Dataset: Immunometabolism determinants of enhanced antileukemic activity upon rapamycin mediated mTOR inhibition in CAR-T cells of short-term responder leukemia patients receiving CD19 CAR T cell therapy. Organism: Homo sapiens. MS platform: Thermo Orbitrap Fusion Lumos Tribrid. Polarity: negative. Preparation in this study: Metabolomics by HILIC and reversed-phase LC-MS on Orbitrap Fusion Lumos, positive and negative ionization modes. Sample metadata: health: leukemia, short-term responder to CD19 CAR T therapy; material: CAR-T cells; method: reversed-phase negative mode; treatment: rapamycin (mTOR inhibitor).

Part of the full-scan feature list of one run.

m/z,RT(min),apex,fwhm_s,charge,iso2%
333.156,14.43,1.7e5,6,-,-
743.033,14.43,2.3e5,6,-,-
562.995,14.43,1.8e5,6,-,-
645.037,14.43,1.7e5,5,-,-
729.053,14.43,1.7e5,4,-,-
528.310,14.43,1.6e5,5,-,-
802.560,14.44,6.1e5,84,1,-
831.595,14.44,5.5e5,77,-,-
625.050,14.44,2.0e5,6,-,-
102.934,14.44,1.7e5,19,-,-
776.545,14.45,5.6e5,84,1,-
854.591,14.45,5.3e5,68,-,-
631.040,14.45,2.0e5,5,-,-
311.223,14.46,2.3e5,10,-,-
130.993,14.46,1.7e5,3,-,-
805.579,14.47,4.5e5,83,-,-
341.270,14.47,4.2e5,6,-,-
537.037,14.47,1.7e5,4,-,-
503.034,14.47,1.6e5,6,-,-
242.176,14.47,1.6e5,8,-,-
554.289,14.48,3.4e5,4,-,-
216.854,14.48,2.3e5,115,-,-
635.015,14.49,2.0e5,12,-,-
778.558,14.49,2.0e5,37,-,-
697.047,14.49,1.9e5,4,-,-
681.038,14.49,1.8e5,6,-,-
757.047,14.50,2.1e5,2,-,-
423.028,14.50,1.5e5,3,-,-
129.936,14.51,3.2e5,62,-,-
151.071,14.51,2.1e5,54,-,-
244.985,14.51,2.0e5,30,-,-
603.028,14.51,1.6e5,7,-,-
148.919,14.52,2.3e5,47,-,-
707.052,14.52,1.7e5,5,-,-
416.339,14.53,2.3e5,3,-,-
502.294,14.54,1.8e5,3,-,-
395.033,14.54,1.7e5,14,-,-
411.312,14.55,2.5e5,6,-,-
621.038,14.55,2.2e5,28,-,-
581.005,14.56,2.1e5,21,-,-
194.988,14.56,1.7e5,14,-,-
132.868,14.56,1.6e5,3,-,-
851.563,14.57,4.5e5,70,-,-
194.924,14.57,2.6e5,79,-,-
611.013,14.57,1.6e5,6,-,-
565.030,14.57,1.5e5,5,-,-
192.929,14.58,6.5e5,108,-,-
743.033,14.58,2.2e5,7,-,-
588.331,14.58,1.9e5,3,-,-
165.041,14.59,5.3e5,4,-,-
591.009,14.59,1.8e5,4,-,-
828.575,14.60,6.6e5,84,1,-
118.927,14.60,3.7e5,7,-,-
855.594,14.60,3.1e5,72,-,-
627.028,14.60,2.3e5,13,-,-
194.906,14.60,2.1e5,43,-,-
631.021,14.60,2.1e5,4,-,-
639.028,14.60,1.9e5,18,-,-
673.030,14.60,1.8e5,5,-,-
421.030,14.60,1.8e5,11,-,-
671.035,14.60,1.7e5,3,-,-
493.049,14.60,1.6e5,4,-,-
504.992,14.60,1.5e5,8,-,-
850.560,14.62,7.5e5,74,-,-
369.301,14.62,2.4e5,5,-,-
599.035,14.63,2.2e5,29,-,-
315.145,14.63,1.5e5,10,-,-
593.024,14.64,1.8e5,4,-,-
581.044,14.64,1.7e5,6,-,-
669.018,14.64,1.7e5,8,-,-
269.212,14.64,1.6e5,6,-,-
329.161,14.64,1.6e5,8,-,-
495.046,14.64,1.5e5,5,-,-
757.047,14.65,1.7e5,8,-,-
613.031,14.65,1.6e5,5,-,-
299.259,14.66,5.1e5,7,-,-
212.998,14.66,1.7e5,12,-,-
328.986,14.66,1.5e5,5,-,-
687.544,14.66,1.3e5,3,-,-
597.055,14.67,2.0e5,30,-,-
367.285,14.68,6.0e5,6,-,-
118.927,14.68,3.3e5,4,-,-
204.989,14.71,1.9e5,13,-,-
503.034,14.71,1.6e5,4,-,-
285.126,14.72,2.9e5,20,-,-
311.223,14.72,2.6e5,3,-,-
266.151,14.72,1.8e5,23,-,-
448.986,14.72,1.7e5,15,-,-
525.056,14.72,1.7e5,18,-,-
355.285,14.73,2.9e5,19,-,-
182.985,14.73,2.1e5,8,-,-
605.025,14.73,1.7e5,6,-,-
381.035,14.73,1.6e5,4,-,-
647.051,14.73,1.5e5,4,-,-
492.993,14.73,1.5e5,3,-,-
750.541,14.74,3.4e5,77,-,-
243.160,14.74,2.6e5,73,-,-
743.033,14.74,2.0e5,18,-,-
315.254,14.74,1.8e5,3,-,-
559.002,14.74,1.8e5,8,-,-
